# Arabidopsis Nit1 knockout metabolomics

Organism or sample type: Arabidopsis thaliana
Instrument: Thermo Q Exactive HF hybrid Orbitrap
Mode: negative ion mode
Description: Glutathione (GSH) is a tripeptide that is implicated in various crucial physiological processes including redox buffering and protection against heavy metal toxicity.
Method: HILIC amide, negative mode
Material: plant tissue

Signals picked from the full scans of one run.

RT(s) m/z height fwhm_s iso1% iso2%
66 301.835 2.4e5 2 - -
66 375.242 2.4e5 2 - -
67 411.057 1.1e6 2 19 -
67 325.184 9.0e5 4 20 -
67 183.848 6.1e5 4 - -
67 218.817 4.6e5 3 - -
67 185.845 4.1e5 4 - -
67 220.814 4.0e5 3 - -
67 278.829 3.8e5 3 - -
67 280.825 2.8e5 3 - -
67 176.874 2.7e5 3 - -
67 152.017 2.5e5 2 - -
67 265.083 2.0e5 2 - -
67 98.024 1.2e6 2 5 -
67 267.160 1.1e6 2 16 -
67 190.928 2.9e5 12 - -
67 73.028 2.7e5 5 - -
67 164.011 2.3e5 2 - -
68 397.227 8.3e5 2 - -
68 162.838 5.6e5 3 - -
68 160.841 5.3e5 3 - -
68 255.822 4.9e5 3 - -
68 257.819 4.7e5 3 - -
68 106.040 4.2e5 2 - -
68 120.056 3.4e5 2 - -
68 187.860 3.0e5 3 - -
68 226.996 2.1e5 3 - -
68 100.932 2.0e6 5 - -
68 112.987 1.1e6 2 - -
68 311.169 9.9e5 2 - -
68 115.920 5.3e5 4 - -
68 92.024 2.4e5 2 - -
69 146.996 5.2e5 2 - -
69 119.946 2.7e5 5 - -
69 174.015 2.2e5 1 - -
69 145.013 1.3e6 1 6 -
69 103.002 1.2e6 1 - -
69 199.804 6.9e5 7 - -
69 75.007 6.4e5 1 - -
69 241.012 2.6e5 3 - -
69 221.082 2.4e5 2 - -
69 164.899 2.8e6 2 - -
69 259.003 2.7e6 3 8 5
69 154.998 1.1e6 2 7 -
69 363.931 7.4e5 2 - -
69 365.927 5.2e5 2 - -
69 166.896 4.3e5 2 - -
69 182.009 3.3e5 2 - -
69 139.998 3.2e5 2 - -
69 94.029 2.2e5 2 - -
70 99.008 3.5e6 2 4 -
70 347.026 2.4e6 2 - -
70 145.013 1.6e6 1 5 -
70 103.002 1.3e6 1 - -
70 89.023 1.1e6 3 3 -
70 100.003 8.6e5 1 - -
70 219.014 4.3e5 2 - -
70 68.013 4.1e5 2 4 -
70 149.968 4.0e5 2 - -
70 71.013 3.4e5 2 - -
70 441.253 2.2e5 2 - -
70 360.862 2.2e5 3 - -
70 128.982 2.1e5 2 - -
70 362.859 2.1e5 3 - -
70 197.807 1.4e6 7 3 -
70 195.810 1.1e6 7 - -
70 586.157 5.2e5 2 - -
70 576.129 5.1e5 2 32 37
70 540.152 4.7e5 2 - -
70 603.148 2.1e5 2 - -
71 177.990 8.5e5 2 - -
71 540.228 7.3e5 2 30 -
71 208.969 5.3e5 2 - -
71 419.067 3.6e5 2 - -
71 179.988 2.7e5 2 - -
71 205.010 2.2e5 2 - -
71 411.057 2.4e6 2 17 4
71 108.019 1.2e6 2 - -
71 68.013 4.7e5 8 - -
71 155.873 3.1e5 6 - -
71 132.867 3.0e5 5 - -
72 167.034 2.4e6 2 9 -
72 208.850 7.8e5 2 - -
72 160.841 6.7e5 2 - -
72 162.838 6.4e5 2 - -
72 206.852 5.8e5 2 - -
72 257.819 5.4e5 2 - -
72 187.860 4.6e5 2 - -
72 189.857 2.8e5 2 - -
72 173.118 2.5e5 2 - -
72 183.848 2.2e5 5 - -
72 259.816 2.1e5 3 - -
72 370.070 2.6e6 2 15 28
72 397.089 1.1e6 2 - -
72 151.039 5.7e5 2 - -
72 247.810 3.2e5 1 - -
72 526.212 3.0e5 1 - -
73 100.932 2.6e6 4 - -
73 334.093 1.8e6 2 17 -
73 380.099 6.6e5 2 - -
73 216.015 5.7e5 3 - -
73 471.618 5.6e5 2 - -
73 381.943 4.7e5 1 - -
73 274.072 4.3e5 2 - -
73 379.682 4.0e5 2 - -
73 651.377 3.1e5 2 37 -
73 242.082 2.9e5 2 - -
73 241.074 2.9e5 2 - -
73 245.804 2.7e5 2 - -
73 158.027 2.7e5 2 - -
73 81.296 2.5e5 2 - -
73 381.679 2.3e5 2 - -
73 271.844 3.0e6 1 - -
73 299.875 2.0e6 2 - -
73 316.739 1.7e6 2 - -
73 436.649 1.5e6 2 - -
73 344.713 1.2e6 2 - -
73 226.830 8.9e5 2 - -
73 380.714 8.4e5 2 - -
73 318.737 7.7e5 2 - -
73 252.778 6.3e5 2 - -
73 296.953 4.8e5 2 - -
73 346.711 3.7e5 2 - -
73 101.933 3.6e5 9 - -
73 253.810 3.1e5 2 - -
73 318.932 2.8e5 2 - -
73 347.758 2.8e5 2 - -
73 119.906 2.7e5 3 - -
73 337.740 2.7e5 1 - -
74 349.206 7.8e5 2 - -
74 144.922 7.7e5 10 - -
74 115.920 7.6e5 4 - -
74 254.775 4.6e5 2 - -
74 279.797 2.4e5 2 - -
74 163.896 2.4e5 2 - -
74 173.925 2.2e5 3 - -
74 196.976 1.8e6 2 - -
74 187.051 7.1e5 2 - -
74 162.838 6.9e5 2 - -
74 257.819 6.6e5 2 - -
74 255.822 6.5e5 2 - -
74 213.963 5.4e5 2 - -
74 169.040 4.6e5 3 - -
74 224.803 3.9e5 2 - -
74 330.062 3.4e5 2 - -
74 77.792 2.9e5 2 - -
74 164.835 2.8e5 3 - -
74 198.004 2.5e5 2 - -
74 183.012 2.4e5 4 - -
74 623.345 2.3e5 2 - -
74 226.801 2.2e5 2 - -
74 183.006 2.2e5 3 - -
75 101.023 3.1e6 4 3 -
75 167.038 1.8e6 2 - -
75 293.070 9.9e5 1 - -
75 199.804 5.5e5 3 - -
75 315.029 4.4e5 2 - -
75 171.065 4.1e5 2 - -
75 153.868 2.9e5 9 - -
75 315.181 2.5e5 2 - -
75 509.157 2.1e5 2 32 -
75 229.144 2.0e5 2 - -
75 134.894 3.7e5 3 - -
75 173.071 3.0e5 2 - -
76 215.019 1.5e6 2 - -
76 473.082 1.3e6 2 21 -
76 314.013 1.1e6 2 - -
76 510.141 9.6e5 4 31 -
76 624.134 7.5e5 2 - -
76 261.025 6.6e5 2 - -
76 187.024 3.7e5 2 - -
76 185.035 1.1e6 2 - -
76 693.260 9.6e5 2 - -
76 508.995 5.4e5 3 22 -
76 819.528 4.0e5 2 38 -
76 123.769 3.0e5 2 - -
76 289.020 2.6e5 3 - -
76 115.039 5.0e5 2 - -
76 679.244 4.8e5 2 33 -
76 127.039 3.5e5 4 - -
77 242.176 3.0e6 2 14 -
77 763.174 2.2e6 2 37 11
77 99.007 2.2e6 2 - -
77 337.093 1.9e6 3 15 -
77 556.146 1.6e6 3 31 -
77 126.904 1.0e6 3 - -
77 85.028 8.9e5 1 - -
77 281.067 8.8e5 2 - -
77 95.270 6.9e5 2 - -
77 240.000 5.3e5 2 - -
77 198.040 4.0e5 3 - -
77 95.272 3.6e5 2 - -
77 277.072 2.8e5 2 - -
77 193.050 2.5e5 2 - -
77 319.082 2.3e5 2 - -
77 300.921 2.2e5 2 - -
77 208.985 3.5e6 2 7 31
77 173.008 2.6e6 2 8 -
77 236.005 2.0e6 2 8 -
77 111.008 1.2e6 2 - -
77 71.012 6.2e5 2 - -
77 347.026 5.6e5 2 - -
77 546.118 3.4e5 4 44 -
77 157.013 2.9e5 3 - -
77 125.995 2.8e5 2 - -
77 83.013 2.4e5 2 - -
77 147.029 2.2e5 4 - -
77 275.041 2.2e5 2 - -
77 215.128 2.2e5 2 - -
77 479.147 2.1e5 3 - -
77 573.141 2.0e5 5 - -
78 175.024 3.1e6 3 8 -
78 791.497 2.5e6 2 50 16
78 163.039 1.6e6 3 11 -
78 334.093 1.3e6 2 20 -
78 229.035 9.5e5 2 - -
78 380.099 6.9e5 3 - -
78 190.050 6.4e5 3 14 -
78 115.920 5.2e5 5 - -
78 141.018 2.8e5 2 - -
78 781.467 2.4e5 2 50 -
78 91.054 2.2e5 3 - -
78 325.079 2.0e6 2 11 8
78 100.932 1.8e6 4 - -
78 395.065 1.4e6 2 23 37
78 174.016 1.2e6 2 7 -
78 359.089 1.2e6 2 18 -
78 197.807 1.1e6 2 - -
78 195.810 9.0e5 2 - -
78 236.096 7.8e5 1 - -
78 113.023 6.8e5 3 - -
78 422.085 6.4e5 1 - -
78 189.066 5.7e5 2 - -
78 234.099 4.1e5 1 - -
78 131.034 3.8e5 2 - -
78 196.976 3.0e5 2 - -
78 169.013 2.3e5 2 - -
79 128.982 1.8e6 2 - -
79 157.050 1.5e6 2 7 -
79 93.033 1.5e6 2 - -
79 586.158 5.8e5 2 - -
79 149.023 3.0e5 3 - -
79 519.115 2.8e6 2 26 5
79 228.160 9.4e5 2 - -
79 237.040 4.1e5 2 - -
79 201.113 4.0e5 2 - -
79 131.070 2.8e5 3 - -
80 225.113 2.4e6 2 14 -
80 440.066 9.1e5 2 - -
80 379.067 8.3e5 3 18 -
80 572.141 6.9e5 5 - -
80 242.016 5.0e5 2 - -
80 104.265 2.6e5 2 - -
80 449.070 2.6e5 2 - -
80 281.067 3.4e6 2 13 -
80 547.110 1.0e6 1 - -
80 95.270 4.5e5 2 - -
80 235.054 4.4e5 2 - -
80 364.076 4.3e5 2 - -
80 106.772 3.7e5 2 - -
80 95.272 2.5e5 2 - -
80 524.141 2.5e6 2 - -
80 205.044 2.1e6 2 - -
80 171.056 8.7e5 2 - -
80 144.044 5.4e5 2 - -
80 121.028 3.4e5 2 - -
81 370.070 2.9e6 2 17 28
81 187.097 2.8e6 1 - -
81 315.029 2.6e6 1 14 -
81 138.055 2.5e6 1 - -
81 448.086 2.1e6 1 - -
81 397.089 1.8e6 2 - -
81 216.015 1.4e6 5 - -
81 142.050 1.3e6 2 - -
81 221.027 9.9e5 2 - -
81 113.995 9.4e5 2 - -
81 243.054 9.2e5 2 - -
81 189.003 8.3e5 5 - -
81 174.016 7.5e5 3 - -
81 198.055 7.3e5 2 - -
81 316.083 6.4e5 2 - -
81 319.085 6.3e5 2 - -
81 234.077 5.6e5 2 - -
81 215.058 5.0e5 1 - -
81 96.959 4.9e5 2 - -
81 303.075 3.5e5 2 - -
81 214.051 3.3e5 2 - -
81 257.030 3.2e5 1 - -
81 255.087 3.0e5 2 - -
81 258.077 2.9e5 2 - -
81 125.023 2.8e5 2 - -
81 343.078 2.5e6 2 13 -
81 242.082 2.3e6 2 19 -
81 279.091 8.6e5 2 - -
81 220.061 4.7e5 1 - -
81 159.065 4.2e5 2 - -
81 112.998 4.2e5 2 - -
81 267.091 3.5e5 2 - -
81 139.006 3.1e5 1 - -
81 230.082 2.9e5 2 - -
81 159.029 2.9e5 2 - -
81 361.095 2.4e5 3 - -
82 186.113 2.5e6 2 - -
82 129.018 2.3e6 2 6 -
82 413.040 2.0e6 2 - -
82 145.013 1.9e6 2 - -
82 207.012 1.6e6 2 - -
82 154.998 9.0e5 2 - -
82 329.078 8.5e5 2 - -
82 89.023 8.4e5 2 - -
82 185.027 8.1e5 1 - -
82 71.012 8.0e5 2 - -
82 277.020 7.8e5 1 - -
82 375.084 4.8e5 1 - -
82 124.990 4.2e5 1 - -
82 84.008 3.5e5 2 - -
82 82.952 3.2e5 3 - -
82 156.029 2.5e5 2 - -
82 480.115 3.2e6 1 22 -
82 505.111 2.5e6 1 - -
82 111.008 1.6e6 1 - -
82 147.047 1.5e6 1 - -
82 286.072 1.4e6 1 - -
82 216.066 1.4e6 2 - -
82 392.074 1.3e6 1 - -
82 365.055 1.3e6 1 - -
82 142.998 1.3e6 1 - -
82 186.055 1.2e6 1 - -
82 204.066 1.2e6 1 - -
82 200.071 1.1e6 1 - -
82 231.014 1.1e6 1 - -
82 325.079 9.5e5 2 - -
82 139.003 9.4e5 1 - -
82 87.007 8.9e5 2 - -
82 389.125 6.6e5 1 - -
82 142.065 6.5e5 1 - -
82 87.522 6.4e5 1 - -
82 260.093 6.1e5 2 - -
82 449.135 6.0e5 2 - -
82 203.019 6.0e5 3 - -
82 127.003 5.9e5 2 - -
82 246.026 5.9e5 1 - -
82 188.071 4.7e5 2 - -
82 320.078 4.7e5 2 - -
82 61.015 4.2e5 1 - -
82 83.013 4.0e5 2 - -
82 256.062 3.5e5 2 - -
82 87.523 3.3e5 1 - -
82 174.055 3.2e5 2 - -
82 76.020 3.0e5 2 - -
82 419.135 2.8e5 2 - -
82 141.018 2.7e5 3 - -
82 127.998 2.6e5 1 - -
82 61.986 2.6e5 2 - -
82 61.016 2.3e5 1 - -
82 281.140 2.3e5 1 - -
82 99.008 1.8e6 1 7 -
82 245.030 1.4e6 2 12 -
82 370.070 1.3e6 1 - -
82 95.024 1.3e6 2 - -
82 418.076 1.3e6 2 45 -
82 146.060 1.0e6 2 - -
82 383.098 5.6e5 2 - -
82 172.097 5.4e5 2 - -
82 307.046 5.1e5 1 - -
82 372.067 5.0e5 1 - -
82 447.141 4.6e5 2 - -
82 349.057 3.7e5 1 - -
82 363.066 3.5e5 2 - -
82 91.769 2.2e5 2 - -
83 403.044 3.1e6 2 17 27
83 451.029 2.7e6 2 19 26
83 397.089 2.4e6 1 18 -
83 308.026 5.0e5 2 - -
83 481.060 3.8e5 2 - -
83 259.046 3.0e5 2 - -
83 281.007 2.5e5 3 - -
83 328.992 2.1e5 2 - -
83 205.035 2.8e6 2 8 -
83 190.928 3.6e5 33 - -
84 84.950 5.6e5 2 - -
84 65.686 3.9e5 3 - -
84 654.169 3.1e5 3 28 -
84 146.938 3.0e5 34 - -
84 741.473 2.6e6 6 44 -
84 743.488 1.2e6 7 - -
84 745.503 5.4e5 5 39 -
84 749.535 2.3e5 6 - -
85 418.099 1.2e6 3 16 -
85 254.015 2.2e5 3 - -
85 129.018 1.4e6 3 5 -
85 295.082 1.1e6 3 16 -
85 401.109 8.8e5 3 19 -
85 355.104 5.3e5 3 17 -
85 99.008 5.3e5 2 - -
85 439.065 3.5e5 3 20 34
85 251.092 3.3e5 3 14 -
86 231.014 2.6e6 3 9 2
86 203.019 1.4e6 3 8 -
86 391.080 9.0e5 3 18 31
